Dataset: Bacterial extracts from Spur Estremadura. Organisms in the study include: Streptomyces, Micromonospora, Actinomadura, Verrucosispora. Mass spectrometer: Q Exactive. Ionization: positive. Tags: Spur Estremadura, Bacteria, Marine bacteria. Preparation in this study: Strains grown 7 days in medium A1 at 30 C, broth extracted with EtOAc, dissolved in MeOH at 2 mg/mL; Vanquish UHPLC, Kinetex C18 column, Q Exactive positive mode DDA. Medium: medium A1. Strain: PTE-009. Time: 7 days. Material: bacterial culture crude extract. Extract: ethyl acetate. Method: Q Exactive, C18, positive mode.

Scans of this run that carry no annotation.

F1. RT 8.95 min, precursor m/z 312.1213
84.960  68 | 173.903  29 | 189.113  24 | 191.914  58 | 209.925  30 | 219.909  65 | 229.893  23 | 237.919  68 | 247.903  187 | 265.914  167 | 270.920  31 | 271.094  999

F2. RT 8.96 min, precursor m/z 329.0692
98.985  309 | 174.992  39 | 249.112  999 | 264.873  32 | 329.069  179

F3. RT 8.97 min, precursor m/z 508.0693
238.985  42 | 277.037  22 | 280.959  25 | 305.031  53 | 309.027  23 | 323.042  168 | 337.021  79 | 341.053  79 | 346.058  134 | 364.069  999 | 387.085  111

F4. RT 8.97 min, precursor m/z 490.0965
84.960  31 | 277.075  25 | 293.069  38 | 295.086  58 | 303.053  53 | 305.069  106 | 311.080  22 | 321.064  260 | 323.080  293 | 339.075  442 | 341.091  40 | 344.078  21 | 357.086  97 | 362.090  27 | 367.013  27 | 385.025  56 | 403.037  721 | 421.047  999 | 426.053  147 | 444.063  142

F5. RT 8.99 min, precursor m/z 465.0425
248.900  65 | 250.900  68 | 252.897  56 | 268.911  71 | 270.906  64 | 291.033  51 | 297.042  46 | 303.030  122 | 307.027  107 | 319.025  81 | 321.042  999 | 337.036  367 | 339.052  363 | 344.059  313 | 355.047  94 | 360.053  312 | 362.070  118 | 385.247  188 | 400.999  51 | 419.007  81 | 424.014  258 | 442.024  54

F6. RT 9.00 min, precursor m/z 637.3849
84.081  235 | 89.060  39 | 95.086  33 | 100.040  67 | 102.092  98 | 137.108  27 | 138.091  34 | 154.086  54 | 165.103  72 | 183.113  63 | 201.123  999 | 217.192  27 | 228.196  36 | 231.207  102 | 245.222  113 | 259.239  26 | 299.198  48 | 313.212  207 | 327.227  183 | 341.244  26 | 445.338  24 | 557.427  508

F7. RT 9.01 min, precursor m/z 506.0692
279.032  23 | 293.047  31 | 295.027  24 | 297.042  26 | 303.031  126 | 307.026  69 | 319.025  50 | 321.042  999 | 335.021  23 | 337.037  298 | 339.053  263 | 344.058  199 | 355.048  99 | 360.053  297 | 362.068  214 | 385.084  26 | 400.998  46 | 419.010  54 | 424.014  401 | 442.026  134 | 465.042  46

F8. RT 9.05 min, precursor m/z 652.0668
95.049  149 | 121.101  110 | 135.117  90 | 290.918  135 | 306.257  122 | 306.285  109 | 308.809  119 | 318.792  144 | 336.803  166 | 336.976  145 | 352.969  94 | 354.986  112 | 378.987  503 | 380.965  230 | 396.995  332 | 398.978  250 | 420.014  94 | 449.029  999 | 467.041  243 | 476.956  140 | 531.083  99 | 546.999  97

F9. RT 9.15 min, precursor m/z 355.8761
84.960  93 | 168.919  763 | 186.930  170 | 194.911  50 | 218.868  99 | 219.869  234 | 219.888  45 | 250.901  221 | 259.864  156 | 268.911  130 | 277.874  116 | 291.888  80 | 306.215  53 | 306.251  92 | 306.281  105 | 306.311  57 | 308.900  245 | 309.900  999 | 312.869  56 | 314.848  93 | 327.911  98 | 332.916  253

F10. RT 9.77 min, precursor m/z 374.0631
90.977  133 | 98.985  999 | 174.992  195 | 176.989  120 | 234.951  45 | 250.999  51 | 252.996  182 | 329.005  60

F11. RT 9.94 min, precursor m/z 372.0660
90.977  83 | 97.981  51 | 98.985  999 | 107.040  48 | 111.044  73 | 129.054  103 | 174.992  341 | 251.000  166 | 306.313  96 | 306.345  180 | 306.374  62 | 325.874  61 | 327.008  58 | 342.818  49

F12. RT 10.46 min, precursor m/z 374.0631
90.977  194 | 98.985  999 | 99.979  54 | 174.978  56 | 174.992  274 | 176.989  107 | 252.997  192 | 329.007  158 | 346.092  67
